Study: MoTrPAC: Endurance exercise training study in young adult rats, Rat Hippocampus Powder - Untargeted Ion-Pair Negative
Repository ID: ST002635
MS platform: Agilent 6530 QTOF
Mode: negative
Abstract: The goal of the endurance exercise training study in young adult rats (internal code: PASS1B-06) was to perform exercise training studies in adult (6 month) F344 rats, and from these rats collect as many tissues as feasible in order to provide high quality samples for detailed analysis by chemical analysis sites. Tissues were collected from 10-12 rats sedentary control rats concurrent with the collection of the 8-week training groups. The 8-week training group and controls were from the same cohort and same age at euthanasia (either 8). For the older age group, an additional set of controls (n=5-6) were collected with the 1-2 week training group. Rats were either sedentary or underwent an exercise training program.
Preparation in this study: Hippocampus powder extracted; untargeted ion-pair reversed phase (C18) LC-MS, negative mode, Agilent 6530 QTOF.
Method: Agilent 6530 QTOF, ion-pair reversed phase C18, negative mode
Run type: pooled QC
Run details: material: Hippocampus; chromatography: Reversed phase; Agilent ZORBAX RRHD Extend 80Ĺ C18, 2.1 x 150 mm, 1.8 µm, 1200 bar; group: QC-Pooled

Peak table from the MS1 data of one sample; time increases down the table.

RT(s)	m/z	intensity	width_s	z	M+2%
612	1084.926	2.4e3	5	-	-
612	744.930	2.0e3	6	-	-
612	746.110	1.8e3	8	-	-
612	572.202	1.5e3	6	-	-
612	766.107	1.4e3	10	-	-
612	782.012	1.0e3	4	-	-
612	390.116	1.0e3	6	-	-
613	1102.165	1.8e3	9	1	-
613	565.145	1.7e3	8	-	-
613	1080.184	1.4e3	8	-	-
613	1149.982	1.2e3	8	-	-
613	867.967	1.2e3	9	-	-
613	586.097	1.1e3	9	-	-
614	762.170	3.4e3	8	1	-
614	746.179	2.1e3	7	-	-
614	1124.148	1.2e3	5	1	-
614	748.170	9.8e2	4	-	-
615	726.170	3.9e3	7	1	-
615	784.065	3.5e3	5	-	-
615	828.030	1.1e3	5	-	-
615	634.146	1.1e3	8	-	-
616	806.048	2.0e3	5	-	-
616	798.172	2.0e3	8	-	-
616	789.185	2.0e3	6	-	-
616	802.163	1.3e3	7	-	-
617	582.119	2.8e3	6	-	-
617	661.075	2.6e3	10	1	-
617	871.099	2.0e3	7	-	-
617	849.118	1.9e3	5	-	-
617	784.152	1.7e3	9	-	-
617	701.158	1.7e3	7	-	-
617	867.161	1.6e3	5	-	-
617	702.159	1.4e3	11	-	-
617	529.049	1.1e3	4	-	-
617	856.408	1.0e3	5	-	-
618	785.159	3.7e3	7	1	-
618	729.169	2.6e3	6	1	-
618	768.131	2.5e3	7	1	-
618	768.216	2.1e3	6	-	-
618	909.377	2.1e3	7	1	-
618	801.152	1.5e3	7	-	-
618	612.144	1.1e3	14	-	-
618	790.115	1.1e3	4	-	-
618	466.052	1.1e3	6	-	-
618	759.180	1.0e3	7	-	-
619	525.096	1.7e3	7	-	-
619	754.150	1.5e3	5	1	-
619	803.168	1.5e3	6	1	-
619	814.158	1.2e3	11	-	-
619	719.152	1.1e3	7	-	-
619	639.170	1.1e3	4	-	-
620	669.151	3.2e3	7	1	-
620	507.124	3.0e3	5	-	-
620	807.141	1.4e3	8	-	-
620	698.099	1.4e3	5	-	-
621	732.164	3.4e3	9	-	-
621	733.167	2.8e3	7	1	40
621	705.153	2.2e3	7	1	-
621	811.222	1.7e3	10	-	-
621	741.121	1.6e3	7	-	-
621	718.149	1.3e3	8	-	-
621	742.126	1.3e3	4	1	-
621	613.136	1.1e3	13	-	-
621	682.180	1.0e3	7	-	-
621	897.129	9.9e2	5	-	-
622	695.104	3.8e3	7	1	-
622	748.159	2.8e3	5	-	-
622	875.147	2.8e3	7	1	-
622	661.125	2.7e3	11	-	-
622	733.091	1.9e3	4	1	-
622	760.106	1.9e3	7	1	-
622	770.137	1.9e3	8	-	-
622	572.218	1.7e3	5	-	-
622	707.165	1.6e3	7	-	-
622	1043.159	1.4e3	6	1	-
622	833.200	1.3e3	5	-	-
623	388.062	4.1e3	6	-	-
623	752.096	3.2e3	7	-	-
623	723.111	3.1e3	6	1	39
623	650.147	3.1e3	8	-	-
623	410.043	2.9e3	6	-	-
623	832.063	2.8e3	6	-	-
623	643.080	2.3e3	6	-	-
623	637.123	1.9e3	5	-	-
623	548.157	1.7e3	5	-	-
623	1015.163	1.7e3	5	-	-
623	347.111	1.6e3	8	-	-
623	1038.184	1.6e3	5	1	43
623	859.183	1.4e3	7	-	-
623	1072.179	1.2e3	10	-	-
623	987.191	1.2e3	6	1	-
623	774.075	1.1e3	7	-	-
623	671.148	1.0e3	9	-	-
624	1021.177	4.1e3	6	1	-
624	403.009	3.5e3	10	-	-
624	749.113	3.4e3	6	-	-
624	146.046	3.2e3	6	-	-
624	941.212	3.2e3	5	1	-
624	667.105	3.0e3	6	1	-
624	96.010	3.0e3	5	-	-
624	1078.168	2.9e3	5	1	-
624	128.036	2.8e3	5	-	-
624	1075.186	2.7e3	6	1	-
624	626.144	2.6e3	14	-	-
624	1056.186	2.5e3	6	1	-
624	949.213	2.4e3	5	-	-
624	665.062	2.4e3	6	-	-
624	991.136	1.8e3	6	-	-
624	848.062	1.7e3	8	-	-
624	1174.131	1.5e3	5	-	-
624	1097.176	1.5e3	6	-	-
624	998.203	1.5e3	5	-	-
624	182.047	1.3e3	4	-	-
624	97.354	1.3e3	7	-	-
624	771.095	1.2e3	6	-	-
624	1053.199	1.2e3	5	-	-
624	665.152	1.1e3	6	-	-
624	717.151	1.1e3	15	-	-
624	1009.174	1.0e3	8	-	-
624	1160.208	1.0e3	7	-	-
625	68.412	4.1e3	6	-	-
625	730.115	3.1e3	6	1	-
625	812.151	3.1e3	9	1	-
625	95.349	2.9e3	6	-	-
625	727.129	2.9e3	6	1	-
625	933.246	2.8e3	4	-	-
625	95.445	2.7e3	5	-	-
625	95.255	2.2e3	6	-	-
625	67.996	2.2e3	7	-	-
625	95.159	1.9e3	6	-	-
625	1158.137	1.8e3	6	1	-
625	401.055	1.5e3	10	-	-
625	68.205	1.4e3	6	-	-
625	97.450	1.3e3	6	-	-
625	97.258	1.2e3	4	-	-
625	976.213	1.2e3	6	-	-
625	125.906	1.2e3	4	-	-
625	126.013	1.2e3	5	-	-
625	649.123	9.8e2	7	-	-
626	695.165	4.2e3	6	1	-
626	69.994	2.3e3	7	-	-
626	68.496	2.0e3	7	-	-
626	70.079	1.9e3	8	-	-
626	823.155	1.8e3	6	-	-
626	739.111	1.7e3	6	-	-
626	68.289	1.6e3	6	-	-
626	69.911	1.6e3	8	-	-
626	70.163	1.6e3	9	-	-
626	723.156	1.3e3	5	-	-
626	70.247	9.8e2	5	-	-
627	627.147	2.4e3	14	1	-
627	662.128	1.7e3	9	-	-
627	740.111	1.6e3	11	-	-
627	226.036	1.2e3	6	-	-
627	847.135	1.0e3	9	-	-
628	1114.211	4.2e3	4	1	-
628	1013.180	2.4e3	7	1	-
628	619.077	1.1e3	9	-	-
628	677.140	1.1e3	7	-	-
629	810.122	3.9e3	6	1	-
629	596.143	1.5e3	5	-	-
631	970.106	3.0e3	6	1	-
631	1194.146	2.6e3	7	1	-
631	695.282	2.5e3	10	1	-
631	1172.165	2.3e3	7	-	-
631	587.096	2.1e3	7	-	-
631	705.122	1.9e3	6	-	-
631	1150.180	1.8e3	6	1	-
631	506.025	1.5e3	7	-	-
631	671.207	1.2e3	4	-	-
631	693.188	1.2e3	6	-	-
632	595.139	3.5e3	7	-	-
632	830.189	3.2e3	5	-	-
632	782.059	2.8e3	7	1	-
632	803.108	1.5e3	7	-	-
632	889.096	1.4e3	7	-	-
632	653.233	1.3e3	9	-	-
632	561.991	1.2e3	6	-	-
632	617.118	1.1e3	8	-	-
632	721.296	1.1e3	4	-	-
633	427.137	3.7e3	8	-	-
633	445.061	2.4e3	8	1	-
633	509.140	2.3e3	7	-	-
633	876.113	2.0e3	7	-	-
633	731.072	1.8e3	8	-	-
633	569.027	1.7e3	9	-	-
633	1007.042	1.6e3	9	-	-
633	804.041	1.5e3	7	-	-
633	795.261	1.5e3	6	1	-
633	673.094	1.3e3	7	-	-
633	826.023	1.3e3	5	-	-
633	985.058	1.1e3	10	-	-
634	430.112	4.2e3	7	-	-
634	528.054	1.6e3	7	-	-
634	874.152	1.6e3	6	-	-
634	494.110	1.2e3	5	-	-
634	937.152	1.2e3	6	-	-
634	798.236	1.1e3	4	-	-
634	708.111	1.0e3	11	-	-
634	485.169	9.9e2	6	-	-
